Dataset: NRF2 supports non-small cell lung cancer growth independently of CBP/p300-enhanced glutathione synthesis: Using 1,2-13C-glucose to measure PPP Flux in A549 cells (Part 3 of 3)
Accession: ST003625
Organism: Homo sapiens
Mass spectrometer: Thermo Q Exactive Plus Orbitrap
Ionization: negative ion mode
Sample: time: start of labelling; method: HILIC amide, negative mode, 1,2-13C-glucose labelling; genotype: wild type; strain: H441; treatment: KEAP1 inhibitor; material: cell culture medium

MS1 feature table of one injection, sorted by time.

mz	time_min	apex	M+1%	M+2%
170.910	2.12	1.3e5	-	-
95.980	2.12	1.0e5	-	-
132.867	2.12	1.1e6	-	-
332.916	2.12	6.0e5	-	-
257.939	2.12	5.7e5	-	-
258.921	2.12	5.7e5	-	-
198.954	2.12	4.4e5	-	-
276.931	2.12	3.3e5	-	-
159.938	2.12	2.0e5	-	-
257.924	2.12	1.4e5	-	-
72.942	2.12	1.3e5	-	-
245.043	2.12	8.1e4	-	-
158.938	2.13	1.2e6	4	-
250.945	2.13	2.5e5	-	-
125.899	2.13	2.2e5	-	-
350.867	2.13	2.2e5	-	-
259.936	2.13	1.8e5	-	-
259.920	2.13	1.2e5	-	-
134.844	2.13	1.0e5	-	-
367.872	2.13	8.1e4	-	-
330.919	2.13	1.4e6	-	-
130.956	2.13	8.5e5	-	-
128.891	2.13	6.9e5	-	-
250.981	2.13	4.6e5	-	-
471.943	2.13	4.1e5	-	-
329.923	2.13	3.8e5	-	-
314.905	2.13	3.2e5	-	-
182.836	2.13	1.3e5	-	-
137.939	2.13	1.0e5	-	-
156.944	2.13	9.8e4	-	-
275.935	2.13	9.5e4	-	-
118.899	2.14	8.8e4	-	-
209.934	2.14	9.0e5	-	-
212.928	2.14	2.8e5	-	-
235.953	2.14	2.7e5	-	-
162.838	2.14	1.9e5	-	-
144.922	2.14	9.3e4	-	-
253.941	2.14	9.1e4	-	-
174.953	2.14	7.9e4	-	-
272.883	2.15	3.2e5	-	-
309.101	2.15	7.2e4	-	-
130.991	2.15	6.5e5	-	-
222.968	2.15	2.7e5	-	-
125.899	2.15	1.6e5	-	-
204.825	2.15	1.2e5	-	-
323.961	2.15	1.0e5	-	-
249.001	2.15	8.3e4	-	-
96.921	2.16	5.7e5	-	-
249.100	2.16	4.6e5	-	-
238.913	2.16	2.6e5	-	-
248.952	2.16	1.3e5	-	-
118.968	2.16	1.3e5	-	-
273.038	2.16	1.0e5	-	-
112.954	2.16	9.1e4	-	-
155.910	2.16	1.6e6	-	-
157.907	2.16	1.4e6	-	-
103.972	2.16	6.7e5	-	-
160.934	2.16	5.5e5	-	-
174.963	2.16	5.0e5	-	-
220.970	2.16	4.3e5	-	-
105.969	2.16	2.6e5	-	-
301.051	2.16	2.4e5	-	-
321.023	2.16	2.2e5	-	-
342.078	2.16	2.0e5	-	-
243.027	2.16	2.0e5	-	-
150.886	2.16	1.7e5	-	-
176.960	2.16	1.6e5	-	-
134.899	2.16	1.6e5	-	-
134.944	2.16	1.4e5	-	-
134.888	2.16	1.4e5	-	-
251.945	2.16	1.3e5	-	-
248.998	2.16	1.1e5	-	-
159.029	2.16	1.0e5	-	-
302.064	2.16	9.7e4	-	-
373.101	2.16	9.2e4	-	-
442.142	2.16	9.0e4	-	-
262.784	2.16	8.6e4	-	-
328.062	2.16	8.6e4	-	-
248.944	2.16	8.5e4	-	-
285.271	2.16	7.6e4	-	-
134.896	2.17	4.7e5	-	-
159.904	2.17	3.0e5	-	-
278.975	2.17	2.2e5	-	-
197.807	2.17	1.7e5	-	-
173.967	2.17	1.5e5	-	-
327.067	2.17	1.4e5	-	-
280.938	2.17	1.4e5	-	-
129.990	2.17	1.4e5	-	-
176.038	2.17	1.2e5	-	-
242.103	2.17	1.1e5	-	-
145.049	2.17	8.9e4	-	-
237.916	2.17	8.3e4	-	-
346.118	2.17	8.1e4	-	-
247.041	2.17	7.8e4	-	-
278.758	2.17	7.6e4	-	-
210.842	2.17	7.4e4	-	-
121.051	2.17	7.0e4	-	-
130.991	2.17	1.6e6	-	-
135.970	2.17	1.1e6	-	-
310.036	2.17	6.8e5	18	-
276.978	2.17	4.1e5	-	-
164.839	2.17	3.0e5	-	-
398.104	2.17	2.9e5	22	42
271.041	2.17	2.2e5	-	-
217.011	2.17	1.8e5	-	-
96.968	2.17	1.7e5	-	-
186.924	2.17	1.5e5	-	-
201.036	2.17	1.4e5	-	-
268.801	2.17	1.2e5	-	-
166.834	2.17	1.2e5	-	-
166.983	2.17	1.1e5	-	-
277.096	2.17	9.7e4	-	-
66.008	2.17	9.4e4	-	-
284.775	2.17	9.3e4	-	-
295.085	2.17	9.1e4	-	-
264.781	2.17	8.6e4	-	-
406.986	2.17	8.6e4	-	-
241.050	2.17	8.5e4	-	-
469.141	2.17	7.4e4	-	-
314.084	2.17	7.1e4	-	-
173.003	2.18	7.8e5	-	-
119.946	2.18	7.2e5	-	-
190.036	2.18	5.9e5	-	-
181.061	2.18	3.2e5	-	-
121.943	2.18	2.6e5	-	-
192.911	2.18	2.2e5	-	-
245.034	2.18	1.8e5	-	-
293.176	2.18	1.7e5	-	-
169.876	2.18	1.6e5	-	-
187.060	2.18	1.2e5	-	-
362.980	2.18	1.2e5	-	-
259.050	2.18	1.2e5	-	-
303.048	2.18	1.1e5	-	-
144.040	2.18	1.0e5	-	-
173.045	2.18	9.7e4	-	-
329.152	2.18	9.7e4	-	-
275.104	2.18	9.1e4	-	-
186.076	2.18	7.8e4	-	-
189.861	2.18	7.5e4	-	-
201.076	2.18	7.0e4	-	-
192.033	2.18	3.3e5	-	-
258.046	2.18	2.3e5	-	-
187.046	2.18	2.2e5	-	-
116.933	2.18	1.9e5	-	-
196.902	2.18	1.6e5	-	-
357.239	2.18	1.2e5	-	-
309.171	2.18	8.6e4	-	-
191.049	2.18	4.3e5	-	-
257.819	2.18	1.6e5	-	-
316.890	2.18	1.4e5	-	-
98.060	2.18	8.6e4	-	-
259.816	2.18	8.5e4	-	-
208.072	2.18	8.4e4	-	-
119.034	2.19	1.8e6	-	-
213.879	2.19	1.8e5	-	-
243.046	2.19	1.7e5	-	-
125.899	2.19	1.4e5	-	-
129.018	2.19	1.1e5	-	-
255.822	2.19	2.1e5	-	-
169.876	2.20	2.6e5	-	-
215.876	2.20	8.1e4	-	-
161.913	2.20	1.7e5	-	-
225.926	2.20	1.2e5	-	-
117.927	2.21	4.0e5	-	-
130.991	2.21	1.6e6	-	-
243.160	2.21	1.4e5	-	-
140.985	2.22	2.6e5	-	-
346.260	2.22	9.0e4	-	-
248.994	2.23	1.3e5	-	-
134.894	2.24	1.7e6	-	-
194.855	2.24	1.1e5	-	-
95.980	2.24	8.6e4	-	-
204.077	2.24	7.4e4	-	-
122.071	2.24	7.3e4	-	-
119.034	2.24	1.4e6	-	-
249.096	2.25	2.7e5	-	-
253.074	2.25	9.3e4	-	-
119.016	2.26	9.7e5	-	-
248.846	2.26	4.4e5	-	-
196.852	2.26	1.0e5	-	-
130.991	2.26	1.3e6	-	-
82.040	2.26	1.1e5	-	-
262.989	2.26	7.0e4	-	-
135.970	2.26	9.3e5	-	-
392.846	2.26	1.1e5	-	-
417.213	2.26	8.2e4	-	-
119.034	2.27	1.5e6	-	-
124.000	2.27	2.1e5	-	-
370.916	2.27	7.0e4	-	-
223.019	2.28	1.1e5	-	-
351.221	2.28	9.7e4	-	-
337.906	2.28	4.9e5	-	-
339.904	2.28	2.4e5	-	-
390.847	2.28	1.0e5	-	-
297.243	2.28	7.2e4	-	-
249.100	2.29	4.4e5	-	-
383.881	2.29	2.2e5	-	-
62.003	2.29	1.3e5	-	-
294.982	2.29	9.2e4	-	-
130.991	2.29	1.2e6	-	-
134.894	2.29	9.3e5	-	-
60.031	2.29	1.4e5	-	-
249.005	2.29	7.6e4	-	-
381.881	2.30	2.1e5	-	-
248.948	2.30	8.5e4	-	-
125.899	2.31	8.2e4	-	-
279.039	2.32	1.0e5	-	-
243.062	2.32	7.2e4	-	-
287.984	2.32	7.2e4	-	-
119.034	2.32	1.6e6	-	-
112.984	2.32	5.8e5	-	-
122.035	2.32	8.5e4	-	-
127.000	2.33	9.7e5	-	-
140.985	2.33	2.7e5	-	-
116.933	2.33	2.6e5	-	-
306.058	2.33	1.7e5	-	-
61.020	2.33	1.3e5	-	-
125.899	2.33	9.9e4	-	-
248.846	2.33	4.1e5	-	-
146.907	2.33	1.6e5	-	-
135.970	2.33	8.6e5	-	-
169.877	2.34	2.9e5	-	-
82.028	2.34	2.0e5	-	-
135.030	2.34	1.5e5	-	-
269.212	2.34	7.7e4	-	-
120.055	2.34	8.4e4	-	-
126.904	2.35	1.7e5	-	-
125.899	2.35	1.0e5	-	-
216.981	2.36	2.1e5	-	-
112.050	2.37	4.7e5	-	-
249.096	2.37	2.7e5	-	-
127.050	2.37	1.1e5	-	-
148.905	2.37	7.1e4	-	-
116.971	2.37	1.1e5	-	-
298.060	2.37	9.3e4	-	-
222.090	2.38	9.2e4	-	-
85.998	2.39	2.0e5	-	-
125.899	2.39	9.3e4	-	-
143.063	2.41	9.3e4	-	-
249.100	2.41	3.9e5	-	-
240.036	2.41	9.1e4	-	-
119.016	2.41	1.1e6	-	-
135.970	2.42	8.8e5	-	-
101.023	2.42	6.8e5	-	-
119.034	2.43	1.8e6	-	-
119.016	2.44	9.7e5	-	-
281.983	2.44	7.6e4	-	-
248.846	2.45	3.6e5	-	-
123.055	2.45	3.0e5	-	-
130.991	2.46	1.2e6	-	-
135.970	2.46	8.6e5	-	-
125.899	2.46	1.1e5	-	-
173.045	2.47	1.2e5	-	-
125.899	2.47	1.2e5	-	-
101.023	2.49	1.6e6	6	-
249.100	2.49	3.4e5	-	-
119.034	2.50	1.8e6	-	-
119.016	2.50	9.2e5	-	-
134.893	2.50	8.8e5	-	-
187.060	2.50	2.8e5	-	-
286.912	2.50	2.8e5	-	-
171.831	2.50	2.1e5	-	-
121.943	2.50	1.5e5	-	-
226.083	2.50	1.3e5	-	-
275.036	2.50	9.7e4	-	-
87.044	2.50	1.6e5	-	-
200.999	2.50	7.8e4	-	-
169.992	2.51	1.7e5	-	-
209.948	2.51	1.4e5	-	-
159.914	2.52	8.2e4	-	-
130.991	2.53	1.0e6	-	-
248.846	2.53	3.3e5	-	-
288.909	2.55	1.2e5	-	-
130.991	2.56	1.1e6	-	-
135.970	2.56	8.0e5	-	-
249.100	2.57	3.1e5	-	-
130.991	2.58	8.6e5	-	-
60.031	2.58	1.6e5	-	-
157.036	2.59	7.8e5	5	-
357.062	2.59	2.2e5	-	-
114.030	2.59	1.0e5	-	-
125.899	2.59	1.3e5	-	-
220.032	2.59	9.6e4	-	-
119.016	2.60	1.0e6	-	-
215.023	2.60	7.4e5	-	-
242.043	2.60	6.3e5	-	-
173.045	2.60	9.9e4	-	-
217.020	2.61	2.5e5	-	-
125.899	2.61	1.3e5	-	-
130.991	2.61	9.3e5	-	-
140.985	2.61	2.7e5	-	-
248.846	2.62	3.1e5	-	-
181.071	2.62	1.5e5	-	-
179.046	2.62	1.3e5	-	-
239.068	2.62	7.6e4	-	-
126.904	2.64	1.5e5	-	-
119.016	2.64	1.1e6	-	-
135.970	2.64	7.7e5	-	-
136.060	2.64	5.2e5	-	-
300.181	2.64	2.8e5	-	-
131.070	2.64	1.1e5	-	-
249.096	2.65	1.9e5	-	-
125.899	2.65	1.1e5	-	-
61.971	2.66	1.8e5	-	-
187.060	2.67	1.1e5	-	-
215.067	2.67	1.1e6	-	-
61.019	2.68	1.5e5	-	-
119.016	2.69	1.1e6	-	-
216.070	2.69	9.0e4	-	-
326.092	2.69	7.4e4	-	-
171.077	2.69	1.8e5	-	-
300.067	2.69	1.1e5	-	-
147.945	2.69	8.7e4	-	-
248.952	2.69	8.0e4	-	-
214.021	2.70	9.1e4	-	-
151.025	2.70	6.1e5	6	-
249.100	2.70	2.9e5	-	-
103.039	2.70	2.8e5	-	-
135.970	2.70	7.4e5	-	-
325.089	2.70	5.7e5	-	-
125.899	2.70	1.0e5	-	-
119.016	2.71	1.1e6	-	-
116.971	2.71	1.5e5	-	-
298.070	2.71	2.0e5	-	-
125.899	2.72	1.2e5	-	-
143.107	2.73	2.7e5	-	-
130.991	2.74	8.3e5	-	-
189.040	2.74	9.9e4	-	-
94.979	2.74	4.4e5	-	-
248.846	2.74	2.7e5	-	-
125.899	2.74	1.0e5	-	-
172.097	2.75	2.1e5	-	-
146.907	2.75	1.8e5	-	-
119.034	2.77	1.9e6	-	-
140.985	2.77	5.4e5	-	-
144.922	2.77	9.3e4	-	-
142.974	2.77	1.4e5	-	-
105.018	2.77	1.3e5	-	-
225.113	2.78	3.8e5	11	-
251.059	2.78	7.6e4	-	-
140.985	2.78	6.5e5	-	-
125.899	2.78	1.2e5	-	-
95.975	2.78	9.3e4	-	-
202.987	2.79	1.2e6	7	-
103.039	2.79	1.9e5	-	-
190.883	2.79	1.3e5	-	-
88.003	2.79	1.1e5	-	-
112.984	2.79	6.1e5	-	-
188.971	2.79	3.5e5	-	-
100.932	2.79	3.5e5	-	-
249.100	2.79	2.7e5	-	-
165.021	2.79	1.4e5	-	-
91.002	2.79	1.3e5	-	-
115.919	2.79	7.6e4	-	-
62.003	2.80	2.0e5	-	-
86.023	2.80	1.1e5	-	-
130.991	2.81	7.6e5	-	-
116.933	2.81	2.0e5	-	-
256.069	2.82	9.2e4	-	-
91.049	2.82	6.6e5	-	-
125.899	2.82	1.4e5	-	-
134.063	2.83	2.1e5	-	-
217.070	2.83	1.4e5	-	-
309.033	2.83	1.3e5	-	-
220.045	2.83	1.2e5	-	-
130.991	2.84	8.3e5	-	-
125.899	2.85	1.7e5	-	-
129.029	2.87	2.0e5	-	-
89.023	2.88	8.8e5	-	-
225.186	2.88	1.1e5	-	-
148.905	2.88	9.5e4	-	-
248.846	2.88	2.8e5	-	-
125.899	2.88	1.3e5	-	-
116.971	2.88	1.2e5	-	-
99.007	2.88	1.2e5	-	-
298.060	2.88	1.1e5	-	-
119.016	2.89	1.3e6	-	-
211.170	2.89	8.2e4	-	-
130.991	2.90	7.6e5	-	-
91.029	2.90	5.8e5	-	-
249.103	2.90	2.1e5	-	-
125.899	2.91	1.2e5	-	-
249.097	2.92	2.0e5	-	-
125.899	2.93	1.3e5	-	-
143.020	2.93	1.0e5	-	-
144.029	2.93	1.8e5	-	-
101.060	2.93	1.6e5	-	-
215.128	2.93	1.0e5	-	-
218.103	2.94	4.3e5	12	-
281.099	2.94	1.9e5	-	-
248.952	2.94	7.1e4	-	-
91.029	2.96	5.3e5	-	-
183.015	2.96	2.5e5	-	-
302.055	2.96	1.6e5	-	-
129.055	2.96	3.0e5	-	-
249.100	2.96	2.5e5	-	-
145.049	2.96	2.2e5	-	-
317.124	2.96	1.1e5	-	-
289.102	2.97	9.4e5	20	5
333.091	2.97	3.2e5	18	-
